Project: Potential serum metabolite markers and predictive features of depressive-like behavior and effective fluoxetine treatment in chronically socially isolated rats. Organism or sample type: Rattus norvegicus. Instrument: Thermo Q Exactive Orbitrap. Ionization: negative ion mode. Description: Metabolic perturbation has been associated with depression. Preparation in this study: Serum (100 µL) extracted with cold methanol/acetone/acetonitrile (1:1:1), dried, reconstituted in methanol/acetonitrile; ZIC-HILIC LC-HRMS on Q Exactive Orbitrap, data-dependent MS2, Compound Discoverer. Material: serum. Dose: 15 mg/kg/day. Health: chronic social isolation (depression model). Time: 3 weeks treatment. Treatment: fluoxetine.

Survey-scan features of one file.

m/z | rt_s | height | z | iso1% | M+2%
549.1670 | 783 | 7.7e4 | - | - | -
178.0729 | 783 | 4.5e4 | - | - | -
364.0740 | 783 | 4.5e4 | - | - | -
220.0079 | 783 | 4.1e4 | - | - | -
379.1723 | 783 | 2.2e4 | - | - | -
293.0489 | 783 | 1.0e4 | - | - | -
306.9996 | 783 | 9.7e3 | - | - | -
169.0879 | 783 | 8.9e3 | - | - | -
232.9251 | 783 | 8.7e3 | - | - | -
207.0463 | 783 | 8.0e3 | - | - | -
233.0781 | 786 | 1.8e5 | - | - | -
191.9947 | 786 | 8.6e3 | - | - | -
201.0523 | 786 | 8.4e3 | - | - | -
135.0312 | 789 | 3.8e5 | - | - | -
135.9721 | 789 | 3.7e4 | - | - | -
126.0209 | 789 | 2.7e4 | - | - | -
154.9485 | 789 | 2.3e4 | - | - | -
387.1146 | 789 | 1.7e4 | - | - | -
213.0887 | 789 | 1.7e4 | - | - | -
162.0207 | 789 | 1.0e4 | - | - | -
154.9972 | 789 | 1.0e4 | - | - | -
154.0633 | 789 | 8.6e3 | - | - | -
152.0363 | 789 | 8.6e3 | - | - | -
277.0540 | 789 | 8.5e3 | - | - | -
319.2279 | 789 | 7.4e3 | - | - | -
174.0028 | 793 | 4.4e5 | 1 | 4 | -
75.0091 | 793 | 3.7e5 | - | - | -
89.0223 | 793 | 3.6e5 | - | - | -
132.8692 | 793 | 3.1e5 | - | - | -
146.9842 | 793 | 5.5e4 | - | - | -
248.9605 | 793 | 4.3e4 | - | - | -
178.8813 | 793 | 3.9e4 | - | - | -
93.0101 | 793 | 3.8e4 | - | - | -
236.0779 | 793 | 2.3e4 | - | - | -
94.0054 | 793 | 1.5e4 | - | - | -
452.9226 | 793 | 7.9e3 | - | - | -
265.1040 | 793 | 7.6e3 | - | - | -
146.9671 | 796 | 2.9e5 | - | - | -
86.0002 | 796 | 2.1e5 | - | - | -
89.0343 | 796 | 5.2e4 | - | - | -
360.9740 | 796 | 2.5e4 | - | - | -
309.1302 | 796 | 1.4e4 | - | - | -
269.0254 | 796 | 1.2e4 | - | - | -
394.8905 | 796 | 1.1e4 | - | - | -
123.0294 | 796 | 8.5e3 | - | - | -
173.9634 | 796 | 7.9e3 | - | - | -
187.1348 | 796 | 7.3e3 | - | - | -
314.0187 | 799 | 6.7e4 | - | - | -
89.0144 | 799 | 4.5e4 | - | - | -
350.1720 | 799 | 3.2e4 | - | - | -
362.8752 | 799 | 3.0e4 | - | - | -
259.0129 | 799 | 2.6e4 | - | - | -
205.0835 | 799 | 2.5e4 | - | - | -
645.8022 | 799 | 2.2e4 | - | - | -
280.1039 | 799 | 1.8e4 | - | - | -
312.1301 | 799 | 1.7e4 | - | - | -
336.1412 | 799 | 1.1e4 | - | - | -
326.9033 | 799 | 1.0e4 | - | - | -
153.0316 | 799 | 9.5e3 | - | - | -
222.0162 | 799 | 8.1e3 | - | - | -
139.0526 | 799 | 7.4e3 | - | - | -
275.0319 | 802 | 1.9e5 | - | - | -
648.1994 | 802 | 7.4e4 | 1 | 30 | -
262.9895 | 802 | 4.3e4 | - | - | -
292.9866 | 802 | 3.0e4 | - | - | -
296.0081 | 802 | 2.1e4 | - | - | -
280.0284 | 802 | 1.6e4 | - | - | -
217.0302 | 802 | 1.3e4 | - | - | -
217.0834 | 802 | 1.0e4 | - | - | -
208.9349 | 802 | 8.9e3 | - | - | -
138.0573 | 802 | 7.2e3 | - | - | -
696.3273 | 806 | 1.6e5 | 2 | 71 | -
239.0347 | 806 | 5.8e4 | - | - | -
286.1772 | 806 | 5.4e4 | - | - | -
147.0423 | 806 | 2.4e4 | - | - | -
260.0886 | 806 | 2.3e4 | - | - | -
241.1308 | 806 | 2.1e4 | - | - | -
300.1201 | 806 | 1.7e4 | - | - | -
121.9453 | 806 | 1.4e4 | - | - | -
568.3621 | 806 | 1.1e4 | - | - | -
580.2785 | 809 | 2.4e5 | 2 | 55 | -
666.3214 | 809 | 6.6e4 | 2 | 59 | -
164.8918 | 809 | 7.8e3 | - | - | -
89.0157 | 812 | 5.0e4 | - | - | -
188.9870 | 812 | 4.8e4 | - | - | -
124.0416 | 812 | 2.1e4 | - | - | -
92.9286 | 812 | 1.9e4 | - | - | -
148.9811 | 812 | 1.8e4 | - | - | -
104.9550 | 812 | 1.8e4 | - | - | -
94.9257 | 812 | 1.7e4 | - | - | -
70.0914 | 812 | 1.7e4 | - | - | -
115.0220 | 812 | 1.4e4 | - | - | -
591.2702 | 812 | 1.4e4 | - | - | -
121.0056 | 812 | 1.2e4 | - | - | -
290.9251 | 812 | 1.2e4 | - | - | -
171.9873 | 812 | 1.1e4 | - | - | -
77.0155 | 812 | 1.1e4 | - | - | -
172.9865 | 812 | 7.8e3 | - | - | -
641.7941 | 816 | 5.7e4 | 2 | 72 | -
307.1144 | 816 | 3.5e4 | - | - | -
